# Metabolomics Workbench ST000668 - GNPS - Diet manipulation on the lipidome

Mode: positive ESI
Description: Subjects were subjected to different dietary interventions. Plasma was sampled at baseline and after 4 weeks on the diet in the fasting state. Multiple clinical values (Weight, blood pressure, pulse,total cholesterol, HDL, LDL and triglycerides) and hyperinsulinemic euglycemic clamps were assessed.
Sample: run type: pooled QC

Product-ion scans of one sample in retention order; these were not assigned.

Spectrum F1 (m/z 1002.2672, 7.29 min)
299.062 [6]
355.068 [17]
359.026 [7]
371.099 [21]
373.093 [5]
429.086 [14]
445.118 [14]
503.106 [7]
794.600 [20]
800.611 [21]
817.616 [4]
963.246 [12]
998.282 [100]
1002.280 [32]

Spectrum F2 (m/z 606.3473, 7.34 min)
215.142 [13]
223.051 [33]
224.054 [16]
271.204 [27]
272.209 [36]
279.114 [100]
280.117 [79]
297.124 [15]
298.128 [11]
335.176 [60]
336.180 [82]
494.191 [17]
550.253 [27]
604.374 [11]

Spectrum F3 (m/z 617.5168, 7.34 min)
223.050 [14]
224.054 [6]
271.205 [6]
272.208 [8]
279.113 [28]
280.116 [24]
297.124 [4]
335.176 [5]
336.178 [8]
343.084 [4]
494.190 [4]
550.249 [4]
606.315 [100]
617.511 [6]

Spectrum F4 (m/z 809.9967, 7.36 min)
184.073 [38]
759.632 [5]
796.616 [100]

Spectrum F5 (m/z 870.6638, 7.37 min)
184.073 [23]
812.612 [30]
836.611 [100]

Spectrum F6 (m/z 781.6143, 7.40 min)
184.073 [11]
264.267 [8]
558.557 [6]
576.569 [17]
598.552 [9]
604.536 [3]
615.559 [11]
640.573 [5]
717.583 [4]
722.541 [16]
738.621 [37]
745.591 [81]
756.573 [54]
781.610 [100]

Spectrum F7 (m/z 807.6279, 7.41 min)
184.072 [15]
576.569 [6]
598.551 [11]
615.560 [4]
624.564 [9]
640.571 [6]
722.541 [19]
738.622 [14]
745.591 [28]
748.557 [13]
756.573 [22]
781.611 [96]
807.627 [100]

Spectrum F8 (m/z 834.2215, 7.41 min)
184.072 [35]
299.061 [7]
355.068 [24]
371.100 [30]
429.087 [10]
445.118 [13]
624.567 [9]
651.528 [18]
745.591 [10]
748.556 [15]
775.519 [23]
781.614 [32]
807.627 [79]
834.215 [100]

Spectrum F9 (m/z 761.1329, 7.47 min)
184.073 [100]
185.076 [13]

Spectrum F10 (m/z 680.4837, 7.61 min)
299.061 [4]
311.257 [4]
313.273 [15]
337.272 [12]
339.288 [4]
355.069 [14]
495.263 [17]
551.325 [20]
575.501 [49]
607.389 [26]
610.180 [39]
610.538 [14]
663.451 [100]
680.476 [11]

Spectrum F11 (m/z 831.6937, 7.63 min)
184.072 [30]
624.565 [6]
748.555 [11]
773.638 [7]
796.615 [18]
807.564 [5]
807.631 [45]
831.691 [100]

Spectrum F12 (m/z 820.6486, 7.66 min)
184.073 [61]
762.596 [13]
811.665 [100]

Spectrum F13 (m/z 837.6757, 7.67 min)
184.073 [46]
762.597 [30]
767.491 [4]
811.601 [16]
811.665 [100]
820.612 [53]
826.572 [16]
826.632 [82]
837.676 [27]

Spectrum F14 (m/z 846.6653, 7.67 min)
184.073 [34]
762.597 [11]
788.613 [100]
811.606 [7]
811.662 [35]
820.613 [18]
826.568 [5]
826.663 [34]
837.612 [50]
837.679 [19]

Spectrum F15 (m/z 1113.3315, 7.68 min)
59.062 [7]
630.614 [37]
762.595 [7]
788.611 [100]
811.664 [22]
820.616 [12]
826.629 [9]
826.678 [7]
837.616 [33]
837.677 [10]
846.644 [44]
954.719 [35]
972.732 [27]
1113.327 [87]

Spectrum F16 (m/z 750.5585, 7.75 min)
88.113 [3]
575.500 [17]
615.493 [100]
750.552 [48]

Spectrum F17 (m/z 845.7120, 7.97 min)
184.073 [12]
652.595 [16]
776.588 [30]
787.595 [3]
787.664 [46]
809.644 [6]
835.661 [100]
845.715 [9]

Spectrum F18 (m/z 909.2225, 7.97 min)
184.073 [15]
652.601 [8]
776.585 [18]
787.662 [100]
809.644 [3]
835.660 [72]
845.625 [5]
845.711 [14]
909.233 [19]

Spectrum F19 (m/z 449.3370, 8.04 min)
59.062 [29]
149.023 [100]
167.033 [20]
191.068 [13]
209.083 [8]
279.158 [8]
391.285 [20]
413.266 [19]

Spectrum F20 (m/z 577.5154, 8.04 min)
57.071 [1]
121.102 [2]
123.116 [2]
135.116 [2]
149.023 [28]
167.034 [9]
191.069 [5]
209.081 [5]
265.251 [1]
279.159 [5]
301.139 [2]
391.282 [15]
413.264 [14]
577.512 [100]

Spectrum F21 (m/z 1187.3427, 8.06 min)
59.063 [3]
184.072 [21]
774.630 [6]
790.629 [4]
799.664 [15]
824.648 [54]
839.630 [5]
839.694 [29]
848.647 [100]
1187.341 [46]

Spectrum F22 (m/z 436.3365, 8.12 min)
57.070 [8]
149.023 [100]
167.033 [12]
191.066 [9]
279.158 [7]
391.283 [27]

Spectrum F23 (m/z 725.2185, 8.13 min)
339.288 [32]
603.533 [100]
638.568 [11]

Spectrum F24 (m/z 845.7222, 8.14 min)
184.072 [22]
339.288 [17]
603.532 [100]
638.568 [10]
643.520 [4]
725.223 [7]
725.539 [6]
787.599 [13]
787.664 [60]

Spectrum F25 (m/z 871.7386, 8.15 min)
184.073 [29]
603.531 [25]
787.600 [9]
787.663 [42]
813.679 [100]
845.436 [3]
845.623 [9]
845.665 [3]
845.713 [8]
871.730 [15]

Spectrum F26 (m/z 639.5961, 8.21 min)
339.288 [15]
340.291 [16]
603.531 [24]
604.535 [100]
622.544 [3]

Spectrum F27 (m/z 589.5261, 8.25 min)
59.063 [100]
149.059 [6]
419.362 [4]
553.458 [60]
576.530 [54]
589.524 [29]

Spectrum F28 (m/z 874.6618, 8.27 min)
184.073 [16]
823.662 [3]
850.666 [100]
874.664 [34]

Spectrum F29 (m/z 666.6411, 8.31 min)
59.063 [9]
327.289 [17]
339.288 [13]
383.314 [28]
411.346 [47]
439.378 [25]
467.407 [23]
478.385 [11]
591.534 [100]
593.540 [17]
626.570 [21]
628.548 [78]
631.562 [22]
666.637 [31]

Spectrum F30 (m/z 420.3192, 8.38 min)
149.023 [100]
167.034 [13]
191.070 [6]
209.081 [6]
279.159 [10]
391.283 [29]

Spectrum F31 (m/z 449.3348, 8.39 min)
59.063 [100]
149.023 [23]
167.032 [6]
191.072 [5]
209.080 [7]
279.157 [9]
391.282 [34]
449.334 [20]

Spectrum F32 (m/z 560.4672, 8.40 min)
149.022 [29]
151.096 [10]
167.036 [9]
191.068 [15]
209.080 [26]
264.271 [4]
279.160 [18]
391.282 [96]
403.347 [7]
420.312 [7]
420.346 [14]
449.294 [8]
449.336 [100]
560.469 [10]

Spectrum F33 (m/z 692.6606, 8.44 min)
313.273 [19]
341.303 [20]
529.460 [5]
579.531 [100]
614.569 [13]
692.661 [6]

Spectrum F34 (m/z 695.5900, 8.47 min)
262.252 [14]
264.269 [6]
355.286 [10]
381.300 [7]
437.360 [6]
550.624 [96]
580.536 [34]
616.597 [37]
619.523 [100]
632.617 [7]
634.605 [7]
636.625 [23]
654.556 [20]
654.632 [51]

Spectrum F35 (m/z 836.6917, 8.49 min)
184.072 [5]
653.600 [6]
777.591 [11]
808.578 [30]
808.681 [3]
834.587 [14]
834.672 [100]

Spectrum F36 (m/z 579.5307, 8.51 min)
149.023 [22]
149.100 [8]
165.089 [35]
195.056 [10]
219.056 [37]
237.066 [29]
237.097 [9]
279.093 [34]
301.140 [8]
413.265 [100]
429.243 [10]
429.376 [60]
478.339 [8]
579.527 [56]

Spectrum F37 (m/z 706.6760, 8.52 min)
59.063 [16]
264.268 [28]
282.278 [6]
383.313 [7]
604.602 [6]
605.548 [14]
612.611 [9]
630.616 [100]
645.546 [10]
645.584 [8]
648.627 [21]
680.579 [18]
680.661 [34]
706.680 [36]

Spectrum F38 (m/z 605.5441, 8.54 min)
79.058 [5]
123.116 [26]
236.237 [63]
264.272 [100]
265.273 [10]

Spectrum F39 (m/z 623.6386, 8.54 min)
236.237 [15]
237.239 [10]
264.268 [19]
265.270 [12]
587.590 [9]
605.311 [4]
605.540 [21]
605.602 [100]

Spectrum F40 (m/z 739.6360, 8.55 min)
59.063 [24]
236.235 [5]
237.240 [5]
264.267 [10]
265.271 [11]
587.592 [6]
605.546 [22]
605.602 [76]
623.607 [14]
644.591 [91]
670.607 [98]
739.627 [100]

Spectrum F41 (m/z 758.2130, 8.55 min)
184.072 [8]
239.093 [2]
281.050 [2]
299.061 [10]
355.067 [3]
359.028 [4]
415.034 [3]
429.086 [7]
503.106 [9]
605.601 [9]
644.592 [10]
670.606 [10]
739.629 [16]
758.219 [100]

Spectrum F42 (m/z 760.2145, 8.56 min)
184.072 [16]
239.094 [4]
299.061 [19]
355.068 [5]
359.025 [10]
415.034 [6]
429.086 [8]
503.105 [12]
505.103 [7]
670.605 [5]
739.629 [7]
758.217 [67]
758.564 [24]
760.218 [100]

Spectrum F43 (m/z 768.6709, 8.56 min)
184.072 [17]
299.060 [8]
301.059 [6]
359.029 [5]
503.108 [5]
505.104 [6]
758.217 [35]
758.562 [17]
760.215 [100]
760.579 [41]
763.212 [8]
763.604 [58]
764.178 [7]
768.674 [7]

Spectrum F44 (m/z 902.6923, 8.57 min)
184.072 [19]
654.613 [9]
778.604 [18]
815.692 [11]
837.678 [61]
841.709 [22]
902.695 [100]

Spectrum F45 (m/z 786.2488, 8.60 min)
184.073 [100]
295.226 [4]
369.350 [52]
663.567 [8]
698.603 [40]
786.247 [69]

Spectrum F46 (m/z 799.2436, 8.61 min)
59.063 [5]
184.073 [17]
786.245 [12]
786.593 [100]
799.242 [40]

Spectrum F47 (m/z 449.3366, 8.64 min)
59.063 [100]
147.117 [4]
149.022 [40]
279.163 [4]
369.349 [6]
391.282 [15]
436.340 [17]

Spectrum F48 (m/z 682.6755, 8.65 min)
59.062 [7]
264.267 [37]
266.283 [12]
278.283 [25]
282.277 [6]
436.338 [7]
478.381 [8]
588.601 [13]
600.604 [12]
606.556 [6]
606.613 [31]
618.613 [100]
636.626 [27]
682.679 [13]

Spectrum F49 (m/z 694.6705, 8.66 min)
59.063 [13]
264.268 [14]
278.282 [9]
369.352 [15]
579.531 [96]
588.598 [8]
606.618 [23]
618.616 [67]
619.616 [9]
631.618 [17]
636.627 [20]
682.673 [22]
684.622 [100]
694.677 [51]

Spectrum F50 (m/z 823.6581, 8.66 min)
369.350 [5]
579.531 [42]
606.613 [5]
618.614 [14]
631.616 [6]
636.622 [4]
640.595 [8]
649.625 [4]
682.675 [4]
684.621 [23]
694.535 [7]
694.678 [19]
764.586 [17]
823.658 [100]

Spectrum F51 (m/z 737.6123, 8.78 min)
59.063 [27]
369.349 [85]
370.356 [7]
371.349 [3]
413.264 [4]
429.369 [4]
618.618 [11]
645.558 [5]
658.606 [66]
663.561 [7]
698.607 [34]
726.548 [5]
726.635 [88]
737.614 [100]

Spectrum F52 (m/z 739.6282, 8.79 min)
59.063 [24]
369.351 [35]
370.354 [2]
413.263 [3]
618.619 [2]
658.605 [32]
663.569 [6]
698.602 [11]
726.548 [2]
726.575 [2]
726.633 [35]
737.616 [48]
737.745 [4]
739.631 [100]

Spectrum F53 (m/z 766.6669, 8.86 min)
88.113 [9]
264.267 [18]
278.282 [7]
282.278 [3]
369.351 [18]
614.617 [9]
632.630 [100]
650.639 [28]
679.683 [4]
766.667 [35]

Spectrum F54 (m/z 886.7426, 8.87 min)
264.268 [4]
369.351 [6]
571.468 [6]
573.483 [5]
575.499 [7]
595.468 [9]
597.483 [6]
614.617 [4]
632.630 [42]
650.638 [12]
766.565 [10]
766.664 [32]
851.707 [100]
886.740 [73]

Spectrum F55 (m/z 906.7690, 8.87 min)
573.484 [7]
575.498 [7]
577.516 [13]
589.478 [12]
595.468 [8]
597.481 [6]
615.494 [16]
632.628 [16]
747.608 [8]
766.664 [13]
851.704 [100]
871.729 [16]
886.737 [66]
906.763 [88]

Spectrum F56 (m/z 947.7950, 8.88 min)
59.063 [3]
491.371 [3]
577.516 [16]
589.479 [9]
615.495 [16]
632.629 [5]
747.606 [7]
766.661 [6]
851.706 [38]
871.728 [15]
886.736 [26]
906.606 [3]
906.763 [100]
947.793 [71]

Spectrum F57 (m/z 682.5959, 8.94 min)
252.267 [5]
264.268 [54]
282.278 [7]
383.313 [3]
409.329 [4]
614.619 [9]
632.630 [100]
682.592 [13]

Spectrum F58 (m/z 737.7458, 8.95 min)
88.113 [42]
264.267 [9]
409.328 [7]
411.346 [11]
435.345 [8]
463.375 [3]
575.501 [9]
614.620 [4]
632.630 [55]
650.642 [6]
682.595 [9]
708.603 [18]
708.693 [100]
737.746 [93]

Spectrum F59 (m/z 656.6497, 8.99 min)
265.272 [3]
635.642 [21]
647.454 [100]
647.556 [4]
653.658 [10]
656.646 [44]

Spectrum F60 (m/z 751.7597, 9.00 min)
88.113 [4]
102.128 [11]
383.313 [3]
439.379 [4]
608.628 [4]
632.633 [3]
635.639 [19]
647.455 [94]
647.558 [4]
653.660 [11]
656.575 [5]
656.644 [100]
710.382 [5]
751.758 [26]

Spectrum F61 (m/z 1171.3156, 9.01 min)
239.094 [5]
299.061 [10]
355.069 [25]
359.026 [4]
415.035 [4]
429.087 [4]
503.105 [4]
832.236 [100]
1171.311 [33]

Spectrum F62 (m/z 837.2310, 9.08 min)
184.073 [27]
437.361 [3]
646.648 [9]
654.612 [3]
686.638 [20]
709.556 [6]
709.618 [3]
734.623 [18]
745.616 [8]
778.606 [11]
806.560 [34]
812.611 [100]
812.715 [3]
837.235 [32]

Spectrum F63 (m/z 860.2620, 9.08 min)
184.073 [9]
563.462 [7]
646.645 [7]
654.612 [10]
686.641 [16]
709.552 [7]
734.625 [17]
778.607 [22]
806.566 [27]
812.612 [93]
837.232 [42]
837.674 [100]
843.712 [6]
860.269 [25]

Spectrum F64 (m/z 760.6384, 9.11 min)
184.073 [58]
284.295 [5]
368.389 [6]
461.358 [6]
463.375 [14]
465.392 [8]
599.498 [7]
616.636 [9]
634.645 [100]
646.644 [10]
652.656 [92]
722.621 [33]
722.709 [17]
743.617 [7]

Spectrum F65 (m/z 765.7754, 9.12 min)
184.073 [21]
463.375 [6]
465.392 [4]
634.645 [17]
652.653 [15]
722.621 [6]
722.706 [4]
760.579 [100]
765.775 [3]

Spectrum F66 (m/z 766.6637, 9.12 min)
184.073 [10]
463.374 [5]
465.391 [4]
599.501 [6]
634.647 [18]
646.652 [4]
652.654 [15]
722.620 [7]
722.702 [5]
743.620 [3]
760.577 [100]
760.640 [21]
766.670 [13]

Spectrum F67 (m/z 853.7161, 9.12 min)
184.073 [23]
760.576 [11]
765.595 [3]
766.587 [5]
786.596 [100]
853.709 [51]

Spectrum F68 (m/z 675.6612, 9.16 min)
360.351 [19]
640.626 [100]
647.455 [63]
675.658 [15]

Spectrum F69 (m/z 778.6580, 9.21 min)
411.343 [5]
465.389 [3]
494.427 [3]
522.450 [4]
549.485 [4]
680.616 [4]
687.556 [3]
710.619 [10]
711.562 [100]
711.630 [23]
723.632 [44]
723.705 [4]
743.619 [9]
771.631 [28]

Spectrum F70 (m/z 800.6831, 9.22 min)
184.072 [33]
710.622 [4]
711.564 [25]
711.625 [6]
723.630 [14]
771.634 [7]
778.673 [5]
782.562 [52]
784.577 [100]

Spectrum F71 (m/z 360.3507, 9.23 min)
57.072 [51]
61.058 [12]
71.091 [7]
85.101 [5]
95.083 [3]
99.112 [10]
123.115 [6]
135.129 [6]
163.075 [29]
343.160 [10]
360.352 [100]

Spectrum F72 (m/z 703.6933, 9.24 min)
184.072 [4]
264.268 [8]
369.349 [18]
640.624 [100]
646.644 [19]
664.644 [35]
703.692 [65]

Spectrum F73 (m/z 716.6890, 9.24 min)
59.063 [53]
184.072 [4]
264.266 [4]
369.349 [12]
628.628 [3]
640.625 [83]
646.644 [23]
647.568 [4]
664.642 [37]
703.564 [16]
703.595 [3]
703.691 [100]
716.685 [55]

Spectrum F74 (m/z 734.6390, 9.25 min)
184.072 [3]
369.350 [40]
461.358 [3]
575.496 [4]
640.624 [41]
646.647 [7]
664.644 [15]
671.572 [4]
703.572 [5]
703.692 [45]
715.580 [29]
716.582 [24]
716.686 [31]
734.637 [100]

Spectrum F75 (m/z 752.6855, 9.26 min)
88.113 [11]
437.360 [7]
439.377 [38]
463.376 [6]
465.393 [7]
491.406 [10]
519.436 [67]
524.475 [7]
547.469 [14]
575.500 [8]
734.636 [10]
736.641 [100]
747.633 [84]
752.679 [21]

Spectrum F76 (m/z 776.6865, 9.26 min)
88.114 [27]
439.377 [34]
465.397 [9]
491.405 [8]
519.438 [69]
547.467 [11]
575.496 [6]
734.641 [8]
736.642 [100]
747.632 [69]
751.548 [7]
751.659 [16]
752.677 [26]
776.683 [56]

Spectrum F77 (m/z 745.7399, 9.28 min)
88.113 [15]
303.233 [4]
367.333 [5]
369.350 [100]
671.570 [18]
679.609 [6]
696.590 [15]
706.607 [9]
745.736 [9]

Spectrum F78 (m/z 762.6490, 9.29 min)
184.073 [13]
369.351 [76]
465.392 [20]
491.409 [8]
519.438 [7]
545.456 [9]
573.484 [7]
671.575 [17]
679.613 [7]
680.616 [29]
696.590 [14]
706.610 [9]
745.737 [12]
762.653 [100]

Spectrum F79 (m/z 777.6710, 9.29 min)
59.063 [15]
369.349 [38]
465.392 [25]
491.410 [12]
545.450 [13]
573.487 [14]
671.574 [15]
680.615 [39]
696.587 [15]
745.737 [15]
762.594 [48]
762.653 [100]
764.668 [81]
777.664 [32]

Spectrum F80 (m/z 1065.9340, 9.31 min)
391.283 [82]
575.502 [22]
577.515 [45]
601.512 [34]
603.533 [16]
613.475 [14]
621.482 [15]
640.624 [32]
675.661 [19]
877.721 [16]
895.734 [28]
903.736 [85]
912.754 [49]
938.773 [100]

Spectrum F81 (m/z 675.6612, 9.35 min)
360.351 [60]
638.577 [3]
640.624 [100]
641.687 [4]
641.910 [4]
642.067 [3]
642.278 [11]
642.474 [5]
642.664 [3]
658.636 [6]
675.661 [20]

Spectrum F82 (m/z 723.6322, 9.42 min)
59.063 [12]
640.629 [5]
680.617 [100]
703.547 [4]
703.576 [4]
703.694 [9]
723.632 [27]

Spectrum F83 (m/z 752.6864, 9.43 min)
88.113 [11]
437.359 [15]
439.377 [18]
463.377 [21]
519.434 [7]
549.489 [8]
575.500 [9]
577.516 [31]
640.621 [7]
680.617 [100]
703.694 [12]
723.632 [46]
736.644 [93]
752.675 [39]

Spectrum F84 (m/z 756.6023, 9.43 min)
437.362 [14]
439.374 [19]
463.373 [24]
519.437 [11]
575.503 [11]
577.516 [36]
640.633 [8]
680.615 [100]
703.563 [12]
703.688 [10]
723.633 [45]
736.640 [97]
752.677 [63]
756.611 [44]

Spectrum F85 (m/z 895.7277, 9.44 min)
575.500 [12]
577.515 [19]
589.479 [34]
591.494 [22]
601.513 [13]
615.494 [31]
680.619 [7]
736.643 [9]
756.613 [5]
853.722 [5]
871.732 [41]
888.758 [100]
888.850 [5]
895.728 [88]

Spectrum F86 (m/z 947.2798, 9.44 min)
59.063 [5]
577.518 [6]
597.478 [5]
599.499 [20]
601.514 [6]
603.530 [14]
615.494 [5]
617.506 [5]
871.732 [7]
881.751 [100]
888.754 [18]
895.724 [43]
916.786 [75]
947.279 [51]

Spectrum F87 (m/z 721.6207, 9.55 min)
59.063 [7]
439.375 [23]
467.408 [15]
495.436 [25]
523.467 [7]
551.503 [6]
685.549 [5]
712.638 [46]
717.595 [100]
721.618 [30]

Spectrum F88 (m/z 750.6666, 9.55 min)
88.113 [4]
712.639 [5]
717.593 [11]
721.620 [4]
743.610 [100]
750.667 [22]

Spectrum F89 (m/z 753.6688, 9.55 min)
59.063 [3]
712.641 [4]
717.594 [9]
721.617 [5]
743.609 [100]
750.548 [6]
750.666 [36]
753.668 [11]

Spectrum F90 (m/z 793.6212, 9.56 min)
184.073 [17]
551.501 [4]
712.642 [3]
717.594 [7]
721.619 [3]
743.610 [57]
750.662 [18]
753.668 [11]
768.596 [8]
768.676 [18]
782.563 [100]
782.712 [19]
793.625 [62]

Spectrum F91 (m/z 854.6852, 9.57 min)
184.073 [4]
517.424 [4]
519.438 [6]
597.484 [5]
599.504 [3]
782.569 [3]
793.625 [4]
797.660 [4]
814.685 [48]
819.641 [100]
854.696 [24]
